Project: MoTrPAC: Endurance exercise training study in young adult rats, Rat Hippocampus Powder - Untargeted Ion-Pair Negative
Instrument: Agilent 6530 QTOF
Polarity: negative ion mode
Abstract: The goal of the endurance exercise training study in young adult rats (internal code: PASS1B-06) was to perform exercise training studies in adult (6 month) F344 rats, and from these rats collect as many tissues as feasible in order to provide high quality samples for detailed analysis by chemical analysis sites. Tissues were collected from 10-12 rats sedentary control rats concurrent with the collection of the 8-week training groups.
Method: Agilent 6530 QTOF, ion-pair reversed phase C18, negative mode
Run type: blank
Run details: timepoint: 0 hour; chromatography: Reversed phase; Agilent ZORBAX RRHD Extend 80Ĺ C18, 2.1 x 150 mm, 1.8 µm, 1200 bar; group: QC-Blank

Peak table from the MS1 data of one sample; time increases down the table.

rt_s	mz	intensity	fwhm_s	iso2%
453	513.991	8.7e2	8	-
453	754.127	8.6e2	17	-
453	595.994	8.6e2	9	-
454	658.934	1.9e3	16	-
454	119.947	1.6e3	14	-
454	627.015	1.6e3	42	-
454	566.972	1.4e3	14	-
454	592.943	1.4e3	21	-
454	716.930	1.3e3	25	-
454	588.980	1.3e3	39	-
454	392.139	1.2e3	28	-
454	834.983	1.1e3	64	-
454	556.147	1.1e3	10	-
454	485.963	1.0e3	16	-
454	519.930	1.0e3	17	-
454	590.114	9.5e2	6	-
454	379.189	8.7e2	13	-
454	549.960	8.5e2	12	-
454	808.923	8.2e2	17	-
455	383.985	1.8e3	46	-
455	299.159	1.5e3	24	-
455	762.962	1.5e3	73	-
455	475.122	1.4e3	12	-
455	618.178	1.4e3	20	-
455	675.022	1.4e3	45	-
455	581.988	1.3e3	17	-
455	614.977	1.2e3	45	-
455	358.963	1.1e3	30	-
455	545.167	1.0e3	21	-
455	663.991	9.8e2	56	-
455	559.949	9.1e2	13	-
455	660.919	9.0e2	11	-
456	359.029	1.4e3	16	-
456	601.935	1.3e3	18	-
456	443.948	1.3e3	9	-
456	624.937	1.3e3	14	-
456	742.168	1.1e3	5	-
456	768.971	1.1e3	12	-
456	560.943	1.1e3	6	-
456	631.026	1.1e3	9	-
456	218.007	1.1e3	26	-
456	798.935	1.0e3	12	-
456	625.948	1.0e3	27	-
456	665.964	9.6e2	45	-
456	822.939	9.0e2	19	-
456	678.133	8.1e2	15	-
456	546.015	7.4e2	6	-
457	558.959	2.0e3	14	-
457	496.162	1.8e3	20	-
457	526.961	1.1e3	5	-
457	724.949	1.1e3	6	-
457	385.023	8.1e2	5	-
457	639.125	7.9e2	4	-
457	725.924	7.5e2	8	-
458	441.033	1.7e3	14	-
458	425.035	1.5e3	9	-
458	507.035	1.4e3	15	-
458	349.050	1.3e3	10	-
458	728.970	1.3e3	24	-
458	648.965	1.2e3	11	-
458	828.964	1.1e3	13	-
458	119.035	1.1e3	35	-
458	824.918	1.1e3	16	-
458	539.151	1.0e3	24	-
458	514.958	1.0e3	14	-
458	751.006	1.0e3	34	-
458	581.140	8.5e2	11	-
458	709.021	8.4e2	6	-
458	596.134	8.2e2	13	-
458	726.945	7.4e2	8	-
459	660.167	1.9e3	22	-
459	638.971	1.8e3	51	-
459	698.934	1.7e3	19	-
459	542.193	1.7e3	18	-
459	381.164	1.4e3	20	-
459	458.967	1.3e3	30	-
459	455.177	1.1e3	17	-
459	368.152	1.1e3	16	-
459	502.985	1.1e3	7	-
459	557.971	1.1e3	9	-
459	536.919	9.3e2	8	-
459	572.146	8.7e2	4	-
459	623.972	8.6e2	7	-
459	868.981	8.5e2	47	-
459	416.938	7.7e2	4	-
460	223.021	1.6e3	13	-
460	549.024	1.5e3	37	-
460	786.976	1.3e3	86	-
460	565.956	1.2e3	8	-
460	758.926	1.0e3	10	-
460	690.960	9.9e2	17	-
460	713.969	9.7e2	16	-
460	654.151	9.6e2	18	-
460	634.928	9.1e2	11	-
460	681.968	8.7e2	8	-
460	427.005	8.7e2	8	-
460	555.152	8.0e2	5	-
460	590.113	8.0e2	12	-
461	467.020	1.5e3	21	-
461	467.963	1.1e3	15	-
461	726.982	9.1e2	14	-
461	886.954	8.8e2	36	-
461	486.970	8.4e2	16	-
462	255.233	1.7e3	36	-
462	804.952	1.3e3	18	-
462	475.129	1.1e3	8	-
462	557.124	1.0e3	6	-
462	448.999	9.7e2	10	-
462	519.012	7.6e2	23	-
463	706.949	1.7e3	15	-
463	700.932	1.6e3	10	-
463	466.978	1.3e3	6	-
463	185.043	1.3e3	6	-
463	620.921	1.3e3	9	-
463	607.961	1.1e3	7	-
463	740.942	1.1e3	9	-
463	517.956	1.0e3	24	-
463	519.941	1.0e3	15	-
463	666.961	9.3e2	8	-
463	667.936	8.3e2	26	-
463	373.010	8.3e2	10	-
463	460.916	7.4e2	8	-
464	664.964	2.1e3	15	-
464	640.947	1.9e3	7	-
464	128.950	1.6e3	9	-
464	752.987	1.6e3	13	-
464	215.184	1.4e3	11	-
464	631.966	1.2e3	67	-
464	636.149	1.2e3	19	-
464	672.122	1.2e3	19	-
464	540.929	1.1e3	15	-
464	431.988	9.5e2	49	-
464	736.152	9.4e2	11	-
464	594.021	9.2e2	11	-
464	602.952	8.8e2	6	-
464	627.918	8.6e2	8	-
464	742.168	8.1e2	9	-
464	782.922	7.4e2	6	-
465	215.921	1.5e3	21	-
465	792.995	1.5e3	68	-
465	463.166	1.3e3	26	-
465	744.987	1.3e3	11	-
465	502.969	1.3e3	6	-
465	359.033	1.2e3	12	-
465	623.979	1.1e3	9	-
465	583.959	1.0e3	38	-
465	724.941	9.6e2	13	-
465	717.009	9.0e2	8	-
465	711.996	8.6e2	7	-
465	621.155	8.5e2	6	-
465	532.968	8.0e2	7	-
465	506.972	7.6e2	7	-
466	572.991	1.1e3	10	-
466	565.969	1.0e3	7	-
466	621.003	1.0e3	5	-
466	822.947	7.6e2	10	-
467	525.951	1.2e3	28	-
467	590.981	9.0e2	7	-
467	683.937	8.7e2	18	-
467	459.971	7.6e2	9	-
468	483.968	1.5e3	20	-
468	400.976	1.2e3	13	-
468	549.963	1.2e3	10	-
468	443.943	8.8e2	10	-
468	419.954	7.4e2	12	-
468	709.013	7.4e2	12	-
469	472.003	1.6e3	18	-
469	671.979	1.2e3	61	-
470	475.122	1.4e3	7	-
470	513.988	1.4e3	18	-
470	607.950	1.2e3	9	-
470	665.960	9.6e2	12	-
470	485.957	8.7e2	30	-
471	601.937	1.0e3	8	-
472	465.987	2.0e3	20	-
472	457.151	1.7e3	25	-
472	483.960	1.6e3	19	-
472	510.948	1.3e3	23	-
472	568.937	1.3e3	10	-
472	565.960	1.2e3	9	-
472	237.950	1.0e3	13	-
472	689.950	9.1e2	14	-
472	375.145	8.9e2	7	-
472	620.998	8.3e2	16	-
473	486.939	1.0e3	9	-
474	559.949	7.7e2	17	-
477	519.932	9.0e2	6	-
477	460.120	7.9e2	4	-
478	428.946	1.3e3	15	-
479	390.001	1.6e3	21	-
480	592.955	9.0e2	22	-
481	393.121	8.1e2	14	-
482	376.209	8.6e2	27	-
485	390.142	1.1e3	9	-
487	225.994	9.9e2	10	-
488	124.985	1.1e3	8	-
488	347.011	7.4e2	18	-
489	383.983	1.4e3	16	-
489	234.975	1.3e3	9	-
489	516.958	9.4e2	19	-
489	468.961	8.8e2	7	-
490	243.899	1.3e3	29	-
494	222.952	8.4e2	27	-
497	124.984	1.2e3	3	-
497	513.989	7.6e2	9	-
498	565.961	9.3e2	16	-
499	984.995	9.7e2	35	-
500	231.943	7.8e2	17	-
503	358.198	1.3e3	16	-
504	567.954	7.8e2	13	-
505	316.922	8.2e2	16	-
506	222.952	1.0e3	12	-
507	456.994	8.4e2	22	-
507	486.931	8.0e2	35	-
508	556.976	8.3e2	21	-
509	393.117	7.4e2	10	-
510	511.018	9.2e2	6	-
510	525.947	7.4e2	18	-
511	627.016	8.1e2	36	-
520	115.920	1.2e3	8	-
521	132.923	1.6e3	40	-
523	868.061	7.4e2	20	-
526	513.990	1.0e3	9	-
528	628.993	7.6e2	18	-
529	225.926	1.3e3	24	-
533	222.953	8.9e2	21	-
534	141.017	1.7e3	9	-
535	429.012	7.7e2	10	-
536	214.181	8.7e2	20	-
537	115.921	1.2e3	20	-
537	280.160	9.5e2	11	-
537	454.003	7.6e2	12	-
538	333.054	1.0e3	5	-
539	352.246	1.4e3	6	-
539	131.945	8.3e2	12	-
540	491.042	1.0e3	23	-
540	533.033	7.6e2	8	-
541	415.057	8.8e2	9	-
541	296.185	8.0e2	16	-
543	565.843	7.5e2	9	-
544	327.037	1.1e3	20	-
544	245.034	9.5e2	17	-
545	409.039	1.7e3	22	-
546	161.914	9.4e2	29	-
547	243.899	1.3e3	28	-
547	472.001	1.0e3	30	-
548	355.069	8.9e2	21	-
549	451.029	8.4e2	23	-
551	87.045	8.4e2	9	-
552	494.016	8.1e2	26	-
552	169.048	7.5e2	31	-
554	645.336	8.9e2	7	-
555	245.032	8.7e2	10	-
555	376.206	7.7e2	8	-
557	359.030	7.4e2	13	-
558	545.013	9.4e2	18	-
559	468.961	8.2e2	18	-
560	982.011	8.9e2	83	-
561	231.944	1.2e3	24	-
561	589.978	8.4e2	12	-
562	316.921	8.8e2	54	-
562	820.767	8.5e2	24	-
563	510.953	7.4e2	14	-
566	225.925	1.4e3	18	-
566	996.739	8.8e2	10	-
566	425.971	8.3e2	10	-
571	112.986	2.0e3	7	-
571	826.787	1.1e3	22	-
571	346.295	9.1e2	18	-
572	465.986	1.3e3	29	-
573	474.977	9.7e2	9	-
576	359.030	8.8e2	7	-
578	243.900	8.1e2	14	-
578	376.209	7.4e2	11	-
580	656.832	1.0e3	16	-
580	911.763	9.5e2	15	-
581	513.992	8.0e2	16	-
581	362.004	7.7e2	14	-
583	735.793	8.9e2	20	-
584	305.023	1.0e3	10	-
586	375.226	1.6e3	11	-
587	119.036	1.9e3	7	-
588	280.159	1.2e3	18	-
589	352.246	1.3e3	9	-
589	780.389	9.9e2	9	-
591	96.961	1.3e3	6	-
591	777.413	1.0e3	6	-
592	161.914	1.4e3	10	-
592	359.031	9.2e2	16	-
592	144.992	8.7e2	6	-
596	507.975	9.7e2	23	-
596	982.025	8.9e2	9	-
598	115.920	9.2e2	8	-
598	545.014	8.2e2	28	-
598	511.016	7.9e2	15	-
599	824.415	7.4e2	9	-
601	214.182	7.5e2	15	-
603	286.238	1.0e3	4	-
604	243.899	7.5e2	9	-
606	231.942	1.1e3	9	-
607	595.993	7.8e2	17	-
608	141.017	1.7e3	6	-
609	472.004	1.3e3	8	-
609	425.972	1.0e3	29	-
609	868.440	9.0e2	7	-
609	554.001	7.5e2	16	-
611	511.022	7.7e2	9	-
612	124.984	1.9e3	37	-
613	326.193	1.5e3	41	-
614	132.924	1.5e3	5	-
614	352.245	9.2e2	6	-
615	764.556	8.9e2	32	-
616	513.992	9.3e2	10	-
620	422.998	1.6e3	6	-
621	443.251	1.3e3	8	-
625	551.031	7.4e2	21	-
626	589.977	8.9e2	18	-
626	381.012	8.5e2	11	-
627	441.034	7.7e2	20	-
634	225.927	1.3e3	7	-
634	735.791	9.5e2	20	-
635	565.836	1.0e3	10	-
635	905.746	9.3e2	17	-
635	990.722	9.0e2	16	-
636	996.008	1.7e3	7	-
636	1038.018	1.0e3	11	-
636	1033.986	7.9e2	6	-
637	401.899	2.1e3	14	-
637	231.943	1.8e3	13	-
637	820.770	1.4e3	12	-
637	1160.681	7.4e2	12	-
638	1166.695	1.8e3	20	-
638	884.747	7.4e2	11	-
639	971.722	7.4e2	5	-
640	650.815	9.8e2	11	-
641	953.041	7.8e2	14	-
642	1075.703	8.2e2	14	-
642	868.064	8.1e2	24	-
649	162.982	1.2e3	4	-
651	366.264	8.1e2	11	-
659	141.017	1.3e3	24	-
660	469.029	1.1e3	18	-
660	305.023	1.0e3	6	-
661	316.921	1.7e3	8	-
661	143.991	9.1e2	20	-
661	390.001	7.7e2	19	-
670	472.006	9.0e2	14	-
672	161.913	2.0e3	25	-
672	459.193	1.6e3	5	-
672	387.026	1.4e3	21	-
673	445.266	9.0e2	5	-
673	223.019	9.0e2	7	-
674	175.981	1.4e3	10	-
674	144.992	1.1e3	3	-
674	162.982	9.8e2	14	-
675	379.297	1.8e3	7	-
676	328.198	1.2e3	23	-
677	133.924	1.0e3	9	-
677	186.983	8.5e2	5	-
679	209.004	1.1e3	8	-
679	401.340	9.9e2	10	-
679	126.988	7.6e2	15	-
680	99.926	1.6e3	12	-
680	401.335	9.3e2	12	-
681	1122.996	1.4e3	8	-
681	128.950	1.1e3	18	-
682	953.042	1.6e3	7	-
682	820.769	1.2e3	5	-
682	735.791	1.1e3	5	-
682	1160.678	1.1e3	8	-
682	969.722	1.0e3	8	-
682	1075.698	8.8e2	8	-
683	1038.019	1.8e3	8	-
683	905.748	1.2e3	5	-
683	990.723	9.2e2	11	-
684	826.017	9.2e2	12	-
684	225.927	9.1e2	12	-
684	396.149	7.4e2	7	-
685	1054.703	8.0e2	7	-
689	491.200	9.0e2	7	-
690	194.987	9.3e2	10	-
690	280.159	8.4e2	31	-
691	62.987	1.3e3	14	-
691	162.998	1.1e3	10	-
691	400.325	1.1e3	10	-
692	116.928	2.0e3	12	-
692	712.125	1.5e3	7	-
692	1052.036	1.5e3	8	-
692	882.078	1.2e3	7	-
692	119.035	8.1e2	11	-
693	369.240	1.9e3	7	-
693	797.104	1.6e3	6	-
693	967.056	1.3e3	8	-
693	627.145	1.0e3	6	-
693	1137.012	9.8e2	8	-
694	289.992	8.1e2	8	-
699	291.006	7.5e2	16	-
701	343.259	8.0e2	8	-
705	134.894	8.2e2	7	-
707	485.334	1.8e3	12	-
